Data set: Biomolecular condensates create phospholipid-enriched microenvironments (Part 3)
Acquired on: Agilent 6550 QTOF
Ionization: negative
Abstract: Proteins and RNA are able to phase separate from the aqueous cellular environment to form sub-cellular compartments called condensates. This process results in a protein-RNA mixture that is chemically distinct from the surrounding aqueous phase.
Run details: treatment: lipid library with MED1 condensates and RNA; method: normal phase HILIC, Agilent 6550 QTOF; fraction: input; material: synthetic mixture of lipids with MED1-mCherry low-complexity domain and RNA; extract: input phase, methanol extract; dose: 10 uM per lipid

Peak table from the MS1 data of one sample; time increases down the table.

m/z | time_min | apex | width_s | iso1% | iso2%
289.874 | 10.70 | 3.4e4 | 13 | - | -
203.104 | 10.75 | 3.0e4 | 6 | - | -
622.124 | 10.89 | 3.1e4 | 4 | - | -
322.877 | 11.01 | 3.7e4 | 15 | - | -
242.904 | 11.01 | 3.4e4 | 17 | - | -
318.885 | 11.03 | 3.1e4 | 16 | - | -
260.914 | 11.03 | 2.1e4 | 11 | - | -
264.907 | 11.06 | 2.3e4 | 16 | - | -
181.940 | 11.06 | 1.9e4 | 15 | - | -
382.843 | 11.06 | 1.9e4 | 6 | - | -
185.057 | 11.08 | 2.9e4 | 9 | - | -
185.082 | 11.08 | 1.9e4 | 16 | - | -
190.965 | 11.08 | 1.8e4 | 13 | - | -
141.067 | 11.09 | 3.5e4 | 9 | - | -
424.854 | 11.09 | 2.4e4 | 16 | - | -
564.794 | 11.09 | 2.0e4 | 11 | - | -
182.938 | 11.09 | 1.8e4 | 12 | - | -
244.954 | 11.11 | 1.9e4 | 13 | - | -
482.826 | 11.14 | 3.2e4 | 21 | - | -
484.821 | 11.14 | 1.9e4 | 12 | - | -
480.830 | 11.16 | 2.3e4 | 15 | - | -
96.976 | 11.19 | 3.0e4 | 66 | - | -
285.914 | 11.19 | 2.3e4 | 24 | - | -
99.009 | 11.19 | 1.8e4 | 11 | - | -
234.158 | 11.21 | 2.0e4 | 26 | - | -
344.882 | 11.23 | 2.8e4 | 25 | - | -
175.073 | 11.24 | 2.8e4 | 7 | - | -
282.919 | 11.26 | 3.3e4 | 29 | - | -
283.918 | 11.26 | 2.5e4 | 21 | - | -
224.948 | 11.29 | 2.0e4 | 15 | - | -
239.129 | 11.29 | 1.8e4 | 19 | - | -
342.886 | 11.31 | 3.6e4 | 28 | - | -
141.017 | 11.32 | 2.7e4 | 95 | - | -
61.988 | 11.34 | 2.3e4 | 22 | - | -
561.032 | 11.41 | 2.3e4 | 14 | - | -
417.064 | 11.46 | 2.3e4 | 26 | - | -
343.996 | 11.51 | 2.4e4 | 26 | - | -
156.998 | 11.54 | 2.9e4 | 60 | - | -
919.228 | 11.56 | 2.8e4 | 33 | - | -
203.946 | 11.61 | 3.5e4 | 64 | - | -
354.132 | 11.76 | 3.6e4 | 6 | - | -
974.310 | 11.77 | 2.5e4 | 6 | - | -
142.979 | 11.79 | 3.8e4 | 68 | - | -
392.011 | 11.79 | 2.5e4 | 27 | - | -
130.944 | 11.85 | 2.6e4 | 45 | - | -
200.950 | 11.87 | 3.0e4 | 58 | - | -
115.921 | 11.89 | 3.8e4 | 107 | - | -
343.996 | 11.90 | 2.4e4 | 5 | - | -
242.986 | 12.17 | 3.3e4 | 178 | - | -
392.011 | 12.17 | 2.7e4 | 46 | - | -
174.953 | 12.17 | 2.5e4 | 18 | - | -
919.228 | 12.19 | 2.6e4 | 34 | - | -
261.073 | 12.20 | 2.4e4 | 13 | - | -
96.976 | 12.40 | 2.8e4 | 33 | - | -
370.062 | 12.45 | 2.6e4 | 33 | - | -
174.951 | 12.60 | 2.6e4 | 10 | - | -
193.087 | 12.66 | 2.9e4 | 223 | - | -
261.073 | 12.86 | 2.4e4 | 19 | - | -
370.062 | 12.86 | 2.4e4 | 8 | - | -
392.011 | 12.95 | 2.3e4 | 6 | - | -
310.174 | 13.04 | 2.5e4 | 23 | - | -
115.921 | 13.18 | 2.5e4 | 9 | - | -
288.950 | 13.26 | 2.5e4 | 10 | - | -
261.073 | 13.28 | 2.5e4 | 17 | - | -
261.073 | 13.39 | 2.4e4 | 16 | - | -
313.065 | 13.57 | 2.4e4 | 14 | - | -
352.052 | 13.69 | 2.8e4 | 111 | - | -
340.001 | 13.81 | 3.5e4 | 250 | - | -
261.073 | 13.90 | 2.6e4 | 12 | - | -
242.986 | 14.10 | 2.7e4 | 46 | - | -
261.073 | 14.30 | 2.4e4 | 14 | - | -
261.073 | 14.48 | 2.5e4 | 16 | - | -
289.498 | 14.55 | 2.6e4 | 4 | - | -
242.080 | 14.80 | 3.0e4 | 5 | - | -
840.277 | 14.81 | 3.3e4 | 9 | - | -
548.186 | 14.81 | 2.7e4 | 5 | - | -
273.590 | 14.83 | 3.2e4 | 7 | - | -
242.986 | 14.87 | 2.3e4 | 6 | - | -
193.087 | 15.00 | 2.8e4 | 35 | - | -
242.986 | 15.15 | 2.5e4 | 24 | - | -
491.045 | 15.53 | 3.9e4 | 212 | - | -
242.986 | 15.56 | 2.4e4 | 21 | - | -
138.987 | 15.58 | 2.3e4 | 11 | - | -
607.132 | 15.64 | 2.4e4 | 14 | - | -
487.050 | 15.84 | 2.7e4 | 67 | - | -
607.132 | 15.96 | 2.6e4 | 23 | - | -
242.986 | 16.12 | 2.5e4 | 19 | - | -
316.045 | 16.17 | 3.2e4 | 133 | - | -
288.950 | 16.20 | 3.7e4 | 220 | - | -
123.044 | 16.93 | 2.5e4 | 30 | - | -
261.073 | 16.97 | 3.1e4 | 22 | - | -
316.044 | 17.11 | 3.1e4 | 30 | - | -
215.068 | 17.13 | 1.9e4 | 15 | - | -
340.001 | 17.16 | 2.5e4 | 24 | - | -
405.159 | 17.18 | 2.7e4 | 21 | - | -
127.077 | 17.21 | 2.9e4 | 25 | - | -
311.176 | 17.21 | 1.3e4 | 19 | - | -
156.029 | 17.21 | 9.4e3 | 31 | - | -
304.115 | 17.21 | 9.1e3 | 10 | - | -
418.031 | 17.21 | 8.6e3 | 22 | - | -
